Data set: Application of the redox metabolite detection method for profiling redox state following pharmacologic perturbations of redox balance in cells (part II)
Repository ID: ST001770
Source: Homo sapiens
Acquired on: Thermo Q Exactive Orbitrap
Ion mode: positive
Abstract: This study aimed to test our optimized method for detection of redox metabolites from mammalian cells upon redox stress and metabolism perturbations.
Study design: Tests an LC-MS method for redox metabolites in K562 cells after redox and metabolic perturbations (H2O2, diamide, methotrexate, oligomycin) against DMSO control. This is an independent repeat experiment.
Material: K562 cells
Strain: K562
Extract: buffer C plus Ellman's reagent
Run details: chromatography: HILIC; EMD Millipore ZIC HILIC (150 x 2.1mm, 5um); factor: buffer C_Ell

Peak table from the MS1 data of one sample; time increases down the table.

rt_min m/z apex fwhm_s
9.20 220.081 2.9e5 9
9.20 235.041 2.9e5 11
9.20 130.253 2.3e5 11
9.20 163.133 2.0e5 9
9.23 147.087 9.3e5 11
9.23 130.058 8.4e5 19
9.23 147.065 5.8e5 9
9.23 130.010 4.8e5 13
9.23 130.040 4.1e5 6
9.23 130.066 3.0e5 13
9.23 583.115 2.7e5 21
9.23 130.060 2.5e5 9
9.27 192.050 1.0e6 39
9.27 108.011 9.6e5 17
9.27 143.048 6.7e5 15
9.27 126.016 6.6e5 11
9.27 708.129 5.1e5 24
9.27 147.056 4.6e5 13
9.27 126.028 3.7e5 9
9.27 147.096 3.7e5 15
9.27 130.022 2.0e5 19
9.27 126.059 2.0e5 13
9.27 219.174 1.4e5 9
9.31 758.131 9.8e5 11
9.31 258.075 9.8e5 11
9.31 148.060 5.9e5 9
9.31 383.089 5.5e5 9
9.31 883.145 5.2e5 11
9.31 323.144 5.1e5 15
9.31 458.100 4.9e5 26
9.31 127.019 4.4e5 17
9.31 190.107 4.2e5 41
9.31 876.105 3.4e5 9
9.31 833.142 3.4e5 17
9.31 133.054 3.1e5 9
9.31 167.048 2.5e5 13
9.31 626.238 2.4e5 15
9.31 753.089 1.6e5 9
9.34 133.055 8.8e5 11
9.34 133.065 5.7e5 11
9.34 751.093 5.4e5 13
9.34 265.114 5.3e5 11
9.34 279.101 2.5e5 17
9.34 187.126 2.3e5 19
9.34 98.024 2.1e5 11
9.34 125.984 1.8e5 11
9.34 433.330 1.4e5 17
9.34 145.049 1.2e5 9
9.38 134.058 8.9e5 13
9.38 111.008 4.5e5 17
9.38 233.076 3.5e5 11
9.38 176.103 3.1e5 9
9.38 70.029 2.8e5 11
9.38 483.108 2.6e5 11
9.38 91.052 2.4e5 11
9.38 131.056 1.7e5 9
9.38 74.060 1.4e5 15
9.38 308.069 7.9e4 6
9.41 190.071 1.0e6 13
9.41 72.044 9.5e5 11
9.41 266.086 7.3e5 11
9.41 113.023 5.9e5 19
9.41 249.184 4.1e5 39
9.41 589.282 3.6e5 11
9.41 231.097 3.3e5 17
9.41 301.113 3.3e5 9
9.41 361.171 3.1e5 13
9.41 258.520 2.4e5 9
9.41 161.096 2.3e5 17
9.41 147.124 2.2e5 9
9.41 449.050 2.2e5 13
9.41 175.119 1.9e5 15
9.41 204.134 1.9e5 9
9.41 450.104 1.8e5 11
9.41 824.091 1.7e5 11
9.41 130.089 1.6e5 13
9.41 377.028 1.3e5 11
9.45 567.050 7.0e5 17
9.45 333.106 6.4e5 11
9.45 159.029 6.3e5 19
9.45 391.018 5.8e5 17
9.45 273.018 5.3e5 19
9.45 170.096 4.2e5 49
9.45 244.165 4.1e5 15
9.45 516.032 4.1e5 17
9.45 387.035 3.9e5 6
9.45 101.060 3.7e5 13
9.45 551.073 3.6e5 15
9.45 368.081 3.3e5 13
9.45 868.365 3.2e5 17
9.45 281.061 3.1e5 17
9.45 210.087 2.9e5 9
9.45 210.061 2.5e5 21
9.45 500.054 2.4e5 13
9.45 119.089 2.1e5 15
9.45 75.100 2.0e5 19
9.45 115.039 1.9e5 17
9.45 251.000 1.9e5 15
9.45 172.060 1.8e5 13
9.45 400.028 1.6e5 11
